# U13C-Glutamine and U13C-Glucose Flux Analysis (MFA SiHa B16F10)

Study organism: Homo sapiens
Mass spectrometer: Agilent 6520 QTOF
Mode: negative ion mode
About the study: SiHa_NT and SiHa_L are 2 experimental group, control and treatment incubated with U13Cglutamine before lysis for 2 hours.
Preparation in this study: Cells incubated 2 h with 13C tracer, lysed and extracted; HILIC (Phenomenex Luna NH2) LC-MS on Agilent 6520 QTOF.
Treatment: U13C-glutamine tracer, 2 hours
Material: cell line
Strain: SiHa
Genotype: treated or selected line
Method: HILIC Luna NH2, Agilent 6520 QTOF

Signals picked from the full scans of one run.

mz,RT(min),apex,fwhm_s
408.833,24.69,1.2e3,13
254.953,24.70,1.3e3,49
307.079,24.70,1.1e3,65
444.952,24.70,9.8e2,10
640.782,24.72,2.7e3,202
372.953,24.72,1.2e3,7
983.000,24.72,1.2e3,22
556.803,24.72,1.0e3,14
330.900,24.74,1.2e3,5
761.767,24.75,2.7e3,398
648.807,24.75,1.2e3,11
916.723,24.75,9.8e2,105
562.833,24.77,1.6e3,24
698.765,24.77,1.5e3,88
270.934,24.79,1.0e3,7
216.913,24.80,1.2e3,64
611.790,24.80,1.1e3,66
275.880,24.82,3.2e3,16
806.764,24.82,1.0e3,128
675.793,24.82,9.6e2,76
582.809,24.84,1.1e3,15
275.109,24.84,1.1e3,6
546.842,24.84,9.7e2,14
340.895,24.85,2.1e3,102
332.883,24.85,2.0e3,32
320.886,24.85,1.9e3,150
498.847,24.85,1.1e3,78
253.021,24.87,2.5e3,51
733.772,24.87,1.5e3,222
882.748,24.87,1.4e3,368
296.884,24.89,1.5e3,71
438.887,24.89,1.2e3,5
254.907,24.90,2.9e3,101
350.912,24.90,1.7e3,45
157.945,24.90,1.3e3,51
177.041,24.90,1.3e3,23
254.960,24.90,1.2e3,8
168.964,24.92,2.2e3,188
702.797,24.92,1.6e3,75
285.098,24.92,1.4e3,14
285.047,24.94,2.3e3,61
551.811,24.95,2.3e3,78
654.760,24.95,1.2e3,67
624.819,24.97,1.7e3,98
348.862,24.99,1.3e3,31
942.717,24.99,1.2e3,143
516.818,25.00,2.2e3,11
176.940,25.00,1.6e3,12
196.993,25.00,1.5e3,26
408.828,25.00,1.3e3,11
332.888,25.02,1.7e3,8
736.767,25.04,1.3e3,51
330.996,25.05,1.8e3,27
883.747,25.05,9.8e2,143
332.884,25.07,2.0e3,27
285.094,25.07,1.5e3,18
390.863,25.07,9.9e2,6
673.780,25.09,1.0e3,38
556.802,25.09,9.6e2,14
648.811,25.10,1.3e3,65
556.810,25.10,1.1e3,55
438.886,25.10,1.0e3,8
512.799,25.12,1.3e3,8
787.759,25.12,1.2e3,36
597.818,25.14,2.2e3,113
561.816,25.14,1.9e3,23
314.882,25.15,2.9e3,96
355.856,25.15,1.4e3,132
663.781,25.15,1.0e3,89
330.897,25.17,1.2e3,18
272.935,25.17,1.0e3,12
390.964,25.19,1.5e3,59
408.829,25.19,1.3e3,28
265.005,25.19,1.0e3,8
866.732,25.19,1.0e3,12
372.954,25.19,9.7e2,9
595.801,25.20,3.0e3,62
522.841,25.20,9.7e2,16
374.853,25.22,2.6e3,93
177.038,25.22,1.4e3,39
434.835,25.22,1.1e3,8
813.749,25.22,1.0e3,103
545.845,25.24,1.1e3,102
417.873,25.24,1.1e3,14
176.936,25.25,1.7e3,15
736.772,25.27,1.4e3,18
362.897,25.29,1.4e3,64
275.107,25.30,1.3e3,29
256.876,25.30,1.0e3,9
197.904,25.32,1.1e3,86
983.002,25.34,1.3e3,60
582.813,25.35,1.4e3,105
313.900,25.35,1.4e3,89
673.773,25.35,1.1e3,16
195.033,25.39,1.2e3,73
434.836,25.39,1.0e3,18
698.760,25.40,1.4e3,29
820.739,25.42,9.9e2,36
382.906,25.44,1.1e3,37
763.766,25.44,1.1e3,100
